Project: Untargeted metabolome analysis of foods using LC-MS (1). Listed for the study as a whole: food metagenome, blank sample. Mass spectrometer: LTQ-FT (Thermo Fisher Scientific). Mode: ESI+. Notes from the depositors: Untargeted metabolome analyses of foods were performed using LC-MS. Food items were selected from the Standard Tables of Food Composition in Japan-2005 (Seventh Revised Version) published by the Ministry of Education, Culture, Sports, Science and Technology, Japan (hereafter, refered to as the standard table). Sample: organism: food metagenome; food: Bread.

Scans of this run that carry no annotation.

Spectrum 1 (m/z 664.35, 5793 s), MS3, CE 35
m/z;Int.
608.321;100
552.325;69
551.314;16
496.423;5

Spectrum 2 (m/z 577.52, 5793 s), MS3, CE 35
m/z;Int.
238.985;100
174.318;73
416.579;63
265.197;33

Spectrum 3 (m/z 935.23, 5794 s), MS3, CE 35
m/z;Int.
831.405;100
578.309;79
507.062;71
309.343;67
873.240;43
327.295;42
524.568;25
414.220;21

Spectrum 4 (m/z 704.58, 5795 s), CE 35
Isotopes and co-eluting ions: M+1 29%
m/z;Int.
685.609;100
686.669;29
563.509;17
654.776;10
604.642;8
660.984;7
627.634;6
626.521;5
488.219;5
278.910;4
586.918;3
610.001;3
643.705;2
669.629;2
587.813;2

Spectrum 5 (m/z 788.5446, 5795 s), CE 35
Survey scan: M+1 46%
m/z;Int.
603.491;100

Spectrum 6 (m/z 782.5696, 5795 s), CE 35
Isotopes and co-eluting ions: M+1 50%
m/z;Int.
262.055;100
764.633;42
350.363;37
263.093;24
500.410;24
664.509;22
520.574;19
496.574;19
763.792;17
404.130;17
724.232;17
504.579;15
754.129;13
745.723;11
588.760;11
522.157;11
519.528;9
243.999;8
549.438;8
597.674;8
719.375;7
684.799;7
697.453;5
480.821;5
431.279;4
698.295;4

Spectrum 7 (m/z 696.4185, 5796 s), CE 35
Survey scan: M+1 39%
m/z;Int.
661.223;100
664.299;83
643.393;32
665.432;23
608.384;5
678.957;2

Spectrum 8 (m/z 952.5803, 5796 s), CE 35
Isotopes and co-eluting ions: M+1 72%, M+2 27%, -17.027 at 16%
m/z;Int.
935.266;100
831.283;38
477.251;11
329.138;6
847.267;3
891.442;3
727.237;3
611.357;3
787.453;3
681.201;3
397.283;3
655.153;3
697.172;2
743.459;2
373.243;2

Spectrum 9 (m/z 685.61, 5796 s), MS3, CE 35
m/z;Int.
626.490;100
502.405;59
660.035;24
663.450;10

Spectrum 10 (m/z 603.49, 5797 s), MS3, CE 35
m/z;Int.
265.245;100
249.172;30
451.575;19
319.510;19
191.280;18
263.350;17
417.455;16
247.321;13
301.330;13
511.713;12
529.309;12
175.143;11
196.972;10
341.655;8
267.397;8
427.542;7
321.348;4
235.028;4
584.872;2

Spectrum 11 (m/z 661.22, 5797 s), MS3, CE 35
m/z;Int.
643.464;100
413.491;15
642.775;14
404.837;12
331.347;10
469.081;9
543.448;8
350.845;7
441.466;6
561.370;3
313.366;3
542.218;2

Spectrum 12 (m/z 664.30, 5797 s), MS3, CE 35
m/z;Int.
608.265;100
552.305;42
551.167;14
496.514;5

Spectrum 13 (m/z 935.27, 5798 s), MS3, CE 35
m/z;Int.
326.414;100
597.457;82
743.011;52

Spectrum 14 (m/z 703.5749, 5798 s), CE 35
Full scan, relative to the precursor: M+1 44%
m/z;Int.
685.569;100
603.224;15
584.538;12
390.250;11
602.552;10
684.407;6
391.194;6
389.303;5
601.341;4
577.554;4
529.213;4
657.445;2
510.370;2
586.534;2
427.750;2
464.232;2

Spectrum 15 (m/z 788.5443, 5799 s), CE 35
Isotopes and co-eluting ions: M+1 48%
m/z;Int.
603.499;100

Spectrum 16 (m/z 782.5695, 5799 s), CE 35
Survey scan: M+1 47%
m/z;Int.
262.143;100
263.129;82
496.581;48
483.242;37
634.711;33
518.474;31
523.580;27
522.429;18
526.505;18
478.551;15
607.342;14
504.451;11
642.642;11
597.566;11

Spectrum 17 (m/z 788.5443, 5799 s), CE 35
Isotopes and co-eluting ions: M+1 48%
m/z;Int.
603.547;100
604.565;69
690.607;3

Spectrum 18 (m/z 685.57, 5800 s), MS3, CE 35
m/z;Int.
626.438;100
502.674;15
517.014;13
264.206;10
475.504;9

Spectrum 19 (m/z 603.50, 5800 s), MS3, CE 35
m/z;Int.
265.284;100
341.386;78
263.184;55
319.344;44
267.248;40
529.442;33
339.436;20
187.281;14
547.545;14
247.369;12
203.052;12
175.163;11
245.466;10
235.130;10
209.189;8
393.400;8
219.031;8
236.894;8
275.272;4
585.771;4
207.039;4
283.084;3
401.612;3
195.061;3

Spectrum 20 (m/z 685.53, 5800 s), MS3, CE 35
m/z;Int.
626.229;100
502.685;71
626.998;24
264.103;13

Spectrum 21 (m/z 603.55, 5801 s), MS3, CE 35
m/z;Int.
341.382;100
319.440;58
529.448;58
271.167;42
287.544;39
547.597;34
301.180;33
249.247;24
245.450;24
303.094;15

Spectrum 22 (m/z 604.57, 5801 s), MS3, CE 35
m/z;Int.
342.412;100
265.337;80
266.284;74
319.477;71
320.637;61
247.363;44
263.217;33
249.318;29
399.723;29
575.677;28
321.263;27
215.255;25
248.213;25
322.163;22
340.434;20
529.488;16
306.404;16
511.847;15
264.170;13
301.056;12
430.062;11
548.741;9
191.354;8
245.074;7

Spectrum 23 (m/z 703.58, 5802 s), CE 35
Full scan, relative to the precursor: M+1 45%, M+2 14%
m/z;Int.
685.476;100
602.169;20
390.193;19
289.127;11
603.480;10
626.555;10
389.325;9
684.529;8
584.610;7
391.046;7
463.339;6
561.393;5
583.595;4
577.683;4
447.293;4
466.171;3
364.432;3
617.513;3
686.439;3
531.435;3
529.518;2
578.738;2

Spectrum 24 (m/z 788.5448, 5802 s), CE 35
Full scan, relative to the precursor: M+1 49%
m/z;Int.
603.503;100

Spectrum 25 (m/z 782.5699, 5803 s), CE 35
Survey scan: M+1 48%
m/z;Int.
262.118;100
262.968;33
496.570;21
502.686;19
478.339;13
243.956;13
635.382;10
715.566;10
763.272;9
388.377;9
626.688;8
608.556;8
721.608;7
359.359;6
321.236;5
526.368;5
747.255;4
518.920;4
599.571;3
516.065;3

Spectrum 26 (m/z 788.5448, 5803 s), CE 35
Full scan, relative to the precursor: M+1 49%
m/z;Int.
604.559;100
603.567;33

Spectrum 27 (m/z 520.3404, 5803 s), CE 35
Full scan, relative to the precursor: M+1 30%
m/z;Int.
502.417;100
184.050;20

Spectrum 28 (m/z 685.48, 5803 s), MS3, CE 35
m/z;Int.
626.495;100
502.740;19
501.408;10
278.540;9
373.216;9
390.286;7
294.291;5
264.271;3
247.121;3

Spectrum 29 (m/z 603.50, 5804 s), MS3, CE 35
m/z;Int.
529.576;100
265.301;96
247.284;91
341.561;49
263.201;45
245.289;34
179.196;29
267.162;29
319.173;26
325.261;21
193.249;17
339.494;14
231.058;14
429.391;14
305.148;14
303.490;13
319.774;10
173.173;9
205.388;9
408.932;8
511.095;7
219.467;7
547.429;6
266.390;6
203.237;5
459.632;5
176.928;5
335.601;4
277.128;4
380.497;3

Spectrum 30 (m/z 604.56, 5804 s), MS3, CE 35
m/z;Int.
266.309;100
529.761;99
263.180;85
321.515;61
512.808;48
200.994;46
333.081;44
267.951;41
484.652;38
324.359;34
246.760;34
511.203;31
530.465;23
265.295;21
319.030;18

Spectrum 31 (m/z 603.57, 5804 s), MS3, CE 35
m/z;Int.
319.372;100
247.431;82
371.354;51
223.292;51
263.393;39
200.571;36

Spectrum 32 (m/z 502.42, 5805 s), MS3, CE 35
m/z;Int.
443.283;100
319.362;4
162.913;4
307.479;3
264.159;2

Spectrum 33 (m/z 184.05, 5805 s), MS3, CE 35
m/z;Int.
86.056;100
124.952;54
103.838;7
60.131;6

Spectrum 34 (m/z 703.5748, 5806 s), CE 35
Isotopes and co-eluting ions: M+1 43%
m/z;Int.
685.510;100
603.564;21
584.570;18
602.623;16
389.132;12
684.289;12
389.981;9
626.701;6
529.434;6
291.102;6
463.191;6
391.231;5
601.537;5
625.988;5
578.600;5
270.966;3
510.521;3
446.373;3
667.436;3
409.369;3
352.943;3
559.248;2
447.446;2
464.287;2

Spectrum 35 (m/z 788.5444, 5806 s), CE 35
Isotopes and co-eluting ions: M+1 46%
m/z;Int.
604.652;100
603.565;35

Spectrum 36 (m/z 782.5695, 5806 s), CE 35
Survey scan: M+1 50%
m/z;Int.
527.725;100
521.101;38
264.006;36
735.920;32
665.810;30
504.535;29
262.882;25
748.390;22
651.310;19
465.093;14
500.421;14

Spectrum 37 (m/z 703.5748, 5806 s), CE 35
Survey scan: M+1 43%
m/z;Int.
686.623;100
687.712;45
563.682;40
564.715;35
617.319;15
587.392;10
335.358;8
521.929;7
588.856;7
391.421;7
669.248;6
591.979;5
423.396;5
627.288;4
449.313;4
491.404;4
381.378;3
448.231;3
337.892;3
688.487;3
661.155;2

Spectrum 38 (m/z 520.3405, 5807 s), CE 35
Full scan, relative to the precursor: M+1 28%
m/z;Int.
502.435;100
184.106;19

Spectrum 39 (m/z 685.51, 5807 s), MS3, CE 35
m/z;Int.
626.388;100
318.767;45
278.335;27
667.268;26
502.496;15

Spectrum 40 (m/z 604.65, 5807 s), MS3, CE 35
m/z;Int.
266.323;100
321.469;81
183.907;73
320.226;57
447.910;55
191.618;53
342.594;48
341.720;47
248.530;47
268.054;42
245.428;39
177.090;37
193.135;36
263.011;33
350.781;28
322.483;28
265.227;27
252.065;24
171.034;23
512.625;19
